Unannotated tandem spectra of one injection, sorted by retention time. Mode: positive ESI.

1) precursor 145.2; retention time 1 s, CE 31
85.1(100),86.1(5),99.2(4),
103.2(4),127.1(46)

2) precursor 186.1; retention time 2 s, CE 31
77.2(7),95.1(8),104.1(10),
110.1(52),111.2(6),120.1(13),
123.2(12),125.1(3),138.2(4),
139.2(13),140.2(8),141.2(5),
142.9(20),149.1(5),151.1(10),
153.2(4),157.1(15),158.1(5),
167.1(56),168.2(29),169.1(53),
170.0(100)

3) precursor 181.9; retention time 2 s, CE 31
133.2(50),134.2(100),135.1(39),
136.2(6),138.2(10),152.9(4),
154.1(10),163.3(16),164.0(23),
165.1(4)

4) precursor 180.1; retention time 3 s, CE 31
105.1(5),123.1(3),132.2(4),
133.1(52),134.2(62),135.1(15),
137.2(3),138.1(17),145.2(6),
151.0(9),152.1(21),161.1(15),
162.1(44),163.1(100),164.2(4)

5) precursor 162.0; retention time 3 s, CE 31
73.2(5),86.1(9),87.2(13),
97.1(4),101.1(5),102.1(5),
105.2(21),113.1(5),115.2(11),
116.1(23),117.0(27),118.1(6),
119.1(52),120.1(4),121.1(14),
125.1(6),127.0(5),129.1(7),
130.1(16),131.1(10),132.0(31),
133.1(16),134.1(16),135.1(18),
143.1(48),144.0(100),145.0(62),
146.0(13)

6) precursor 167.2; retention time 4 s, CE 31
81.1(4),93.3(4),105.1(11),
107.2(18),108.2(3),109.0(7),
111.1(5),120.1(65),121.1(95),
122.2(7),123.2(16),124.2(10),
125.2(18),126.1(4),130.1(4),
131.1(5),135.1(6),136.1(4),
138.2(23),139.1(43),140.1(7),
148.1(13),149.1(100),150.2(23),
151.2(3)

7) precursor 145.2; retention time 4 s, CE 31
85.1(100),86.2(6),99.1(4),
103.1(5),127.2(52)

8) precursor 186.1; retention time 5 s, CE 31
77.1(6),95.1(9),100.1(3),
104.1(8),110.1(46),111.2(7),
120.0(12),123.1(15),125.1(4),
126.2(4),138.4(4),139.2(12),
140.2(5),141.2(3),143.0(19),
149.2(7),151.1(9),157.1(13),
158.2(5),167.1(63),168.2(39),
169.1(55),170.0(100)

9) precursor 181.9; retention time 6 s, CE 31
133.2(48),134.2(100),135.1(46),
136.1(7),138.2(11),153.1(4),
154.1(10),163.1(12),164.0(29),
165.1(5)

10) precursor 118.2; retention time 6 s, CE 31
59.2(4),72.1(100),75.1(6),
90.0(12),99.2(6),100.1(35),
101.1(14),118.1(8)

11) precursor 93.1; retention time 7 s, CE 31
57.2(15),75.1(100)

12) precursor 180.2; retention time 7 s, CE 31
132.3(6),133.1(54),134.2(75),
135.1(18),138.2(15),150.9(8),
152.1(21),153.2(3),161.1(10),
162.1(39),163.1(100),164.2(4)

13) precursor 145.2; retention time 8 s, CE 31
85.1(100),86.1(6),99.2(4),
103.2(4),127.1(47)

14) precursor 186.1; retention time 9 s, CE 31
77.1(6),95.0(10),104.1(9),
110.1(46),111.2(5),120.0(12),
123.1(14),125.2(4),126.1(4),
138.2(4),139.2(14),140.1(7),
141.0(5),142.9(19),149.1(6),
151.1(11),153.2(4),157.1(17),
158.1(8),167.1(67),168.3(36),
169.1(58),170.0(100)

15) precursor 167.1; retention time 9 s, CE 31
81.1(5),95.0(4),97.0(4),
105.2(13),107.1(15),108.2(4),
109.2(7),111.2(4),120.1(83),
121.1(89),122.2(7),123.1(21),
124.1(11),125.2(15),126.1(5),
130.0(6),131.1(5),135.1(4),
136.2(4),137.4(3),138.1(21),
139.1(39),140.1(7),148.2(17),
149.1(100),150.1(14)

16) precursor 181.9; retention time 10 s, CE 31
133.1(46),134.2(100),135.1(40),
136.1(5),138.1(12),153.0(4),
154.2(10),162.0(4),163.1(11),
164.0(27),165.1(4)

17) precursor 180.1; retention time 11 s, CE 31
105.1(4),123.2(3),132.1(5),
133.1(50),134.1(58),135.1(17),
138.2(17),145.2(4),151.0(10),
152.1(20),161.1(11),162.1(43),
163.1(100),164.2(3)

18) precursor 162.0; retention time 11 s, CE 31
73.2(5),85.6(4),87.2(11),
88.1(4),97.1(6),99.1(7),
100.2(5),101.1(7),105.1(19),
114.2(6),115.1(16),116.1(15),
117.2(21),118.1(5),119.0(39),
121.1(8),125.1(7),129.2(5),
130.1(11),131.3(12),132.0(25),
133.1(21),134.1(18),135.1(10),
143.1(46),144.0(100),145.1(60),
146.1(15)

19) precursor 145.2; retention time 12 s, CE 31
85.1(100),86.1(7),99.2(4),
103.1(5),127.1(51)

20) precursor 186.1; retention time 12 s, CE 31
77.1(5),95.1(11),104.1(10),
110.1(47),111.2(7),120.1(11),
123.1(16),126.2(6),138.3(6),
139.1(13),140.2(7),141.2(4),
142.9(22),149.1(6),150.5(4),
151.1(10),157.1(19),158.2(6),
167.1(67),168.2(35),169.1(68),
170.1(100)

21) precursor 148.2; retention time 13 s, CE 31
88.1(5),101.0(9),102.1(45),
121.1(4),129.1(38),130.1(100),
131.1(8)

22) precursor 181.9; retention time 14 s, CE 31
133.1(47),134.2(100),135.1(44),
136.1(7),138.2(10),153.1(4),
154.1(9),162.0(3),163.2(13),
164.0(25),165.0(4)

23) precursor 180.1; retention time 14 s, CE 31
105.1(4),123.2(3),132.1(4),
133.1(45),134.2(53),135.2(13),
137.3(4),138.3(12),145.1(4),
151.1(11),152.2(22),161.3(19),
162.1(37),163.1(100),164.1(4),
165.1(3)

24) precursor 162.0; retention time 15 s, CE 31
73.1(4),87.2(11),91.1(5),
97.1(5),100.1(4),101.1(6),
102.2(4),105.1(18),113.1(5),
115.1(13),116.2(16),117.1(19),
118.1(9),119.1(42),120.2(5),
121.2(6),125.1(7),129.1(9),
130.0(11),131.0(7),132.0(30),
133.2(22),134.1(12),135.2(10),
143.1(42),144.0(100),145.1(62),
146.0(15)

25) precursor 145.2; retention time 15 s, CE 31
85.1(100),86.1(7),99.1(4),
103.2(6),127.1(51)

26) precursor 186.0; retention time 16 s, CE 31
77.1(7),95.1(9),104.1(9),
110.2(51),111.2(7),120.0(12),
123.2(13),125.2(3),126.1(6),
138.2(5),139.1(15),140.2(8),
141.1(3),143.0(20),149.2(6),
151.1(7),153.2(4),157.1(17),
158.2(5),167.1(72),168.2(30),
169.0(47),170.0(100)

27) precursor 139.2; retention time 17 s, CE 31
81.2(4),83.2(8),93.1(3),
95.2(7),121.1(100)

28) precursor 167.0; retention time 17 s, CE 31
105.0(12),107.2(14),109.2(6),
110.1(3),111.1(6),120.1(87),
121.2(97),122.1(8),123.2(18),
124.1(11),125.2(16),130.3(6),
131.1(3),135.2(8),138.0(34),
139.2(38),148.1(29),149.0(100),
150.1(13)

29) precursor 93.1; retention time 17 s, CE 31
57.2(12),75.1(100)

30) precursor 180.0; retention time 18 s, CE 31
105.2(5),121.1(3),123.2(4),
132.2(10),133.1(40),134.1(40),
135.2(12),137.2(3),138.1(13),
145.1(3),146.8(3),151.0(13),
152.1(25),161.1(17),162.0(45),
163.1(100),165.1(3)

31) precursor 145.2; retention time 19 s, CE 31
85.1(100),86.1(6),99.2(4),
103.1(4),127.1(47)

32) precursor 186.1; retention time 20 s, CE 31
77.2(8),95.1(9),104.2(9),
110.1(53),111.2(5),120.0(12),
123.2(14),125.1(4),126.2(4),
138.1(6),139.1(14),140.1(8),
141.1(3),142.9(18),149.1(5),
151.1(7),153.1(5),157.1(15),
158.1(6),166.5(6),167.1(68),
168.3(39),169.1(58),170.0(100)

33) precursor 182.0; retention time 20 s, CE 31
123.2(3),133.1(46),134.1(100),
135.1(40),136.2(6),138.2(10),
153.1(4),154.2(9),162.1(4),
163.3(17),164.0(20),165.1(4)

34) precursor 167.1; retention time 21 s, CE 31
81.2(4),96.1(3),105.2(13),
107.1(19),109.2(9),111.1(4),
119.1(3),120.1(86),121.1(100),
122.1(6),123.2(27),124.1(13),
125.2(12),126.2(4),131.0(5),
134.9(7),136.2(3),138.1(27),
139.1(48),140.1(10),148.1(25),
149.1(99),150.2(16)

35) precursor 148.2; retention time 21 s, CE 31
88.1(5),101.1(10),102.1(50),
121.1(4),129.1(41),130.1(100),
131.1(9)

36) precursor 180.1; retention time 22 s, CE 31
105.2(5),123.0(4),132.1(7),
133.1(48),134.1(61),135.1(16),
138.2(17),145.1(6),151.0(13),
152.1(21),161.1(14),162.1(55),
163.0(100),164.1(4)

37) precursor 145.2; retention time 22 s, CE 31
85.1(100),86.2(6),99.1(4),
103.2(5),127.1(47)

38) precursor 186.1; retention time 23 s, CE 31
77.1(6),95.1(10),104.1(10),
110.1(50),111.2(6),120.1(12),
123.2(15),125.1(3),126.1(3),
138.1(3),139.1(14),140.1(8),
141.1(5),142.9(21),149.1(6),
151.1(9),153.1(4),157.1(13),
158.2(7),167.1(65),168.3(40),
169.1(58),170.0(100)

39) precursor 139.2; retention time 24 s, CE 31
81.1(4),83.1(7),95.1(9),
111.2(3),121.1(100)

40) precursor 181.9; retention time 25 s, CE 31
123.2(3),133.2(52),134.1(100),
135.1(45),136.2(6),138.2(12),
139.2(3),153.1(5),154.1(9),
162.1(4),163.2(18),164.1(26),
165.1(4)

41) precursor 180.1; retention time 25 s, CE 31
105.0(4),123.2(3),132.1(5),
133.1(47),134.1(52),135.2(17),
138.1(14),145.1(6),147.0(3),
151.0(11),152.1(21),161.1(13),
162.0(38),163.1(100)

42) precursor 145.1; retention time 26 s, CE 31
85.2(100),86.2(4),127.1(32)

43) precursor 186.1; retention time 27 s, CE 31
77.1(5),95.1(9),104.1(9),
109.6(3),110.2(43),111.2(6),
120.1(11),123.2(13),126.1(3),
138.2(6),139.2(15),140.1(10),
141.1(4),142.5(4),143.1(12),
149.2(6),151.1(9),153.1(5),
157.2(17),158.1(7),167.1(60),
168.2(38),169.0(56),170.0(100)

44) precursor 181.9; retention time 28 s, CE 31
133.1(53),134.1(100),135.1(39),
136.1(6),138.1(12),139.1(4),
153.0(5),154.1(11),163.3(17),
164.0(28),165.0(3)

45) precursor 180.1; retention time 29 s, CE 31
105.1(6),132.2(5),133.1(50),
134.1(57),135.2(13),137.4(7),
138.2(15),145.1(5),151.0(11),
152.1(25),161.0(14),162.0(41),
163.1(100),164.3(3),165.1(3)

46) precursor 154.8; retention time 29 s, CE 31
81.3(3),93.1(9),95.2(16),
96.2(3),97.2(4),99.1(6),
108.0(9),109.1(47),110.1(19),
111.1(6),112.2(4),113.1(10),
123.1(6),126.0(14),127.1(12),
136.0(93),137.1(100),138.1(6),
145.8(10)

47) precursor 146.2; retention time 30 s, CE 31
72.1(50),75.2(25),85.1(15),
112.2(14),127.1(7),129.2(100),
136.7(5)

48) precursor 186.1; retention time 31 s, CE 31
77.2(6),95.1(7),97.2(3),
104.1(9),110.1(42),111.2(5),
120.1(15),123.2(10),126.1(3),
131.1(12),139.1(14),140.2(8),
141.2(4),142.3(4),143.0(16),
149.2(5),151.1(7),153.1(4),
157.1(15),158.1(4),167.1(59),
168.3(30),169.1(48),170.0(100)

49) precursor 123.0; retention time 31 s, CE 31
57.1(11),63.2(4),66.9(11),
79.2(45),80.5(4),81.2(95),
94.2(15),95.2(100),100.3(13),
104.2(17),105.1(76),106.2(6),
107.1(4),108.3(4),113.3(14),
114.7(25),123.1(17)

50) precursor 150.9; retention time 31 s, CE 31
107.1(13),109.1(10),123.1(11),
132.9(100)

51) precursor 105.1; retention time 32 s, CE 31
87.0(100)

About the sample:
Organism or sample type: Rattus norvegicus
Mass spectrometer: Thermo Q Exactive Orbitrap
Material: brain tissue
Method: positive mode, reversed phase C18-PFP
Run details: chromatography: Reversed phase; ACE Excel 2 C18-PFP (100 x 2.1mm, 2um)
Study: Cocaine administration and withdrawal
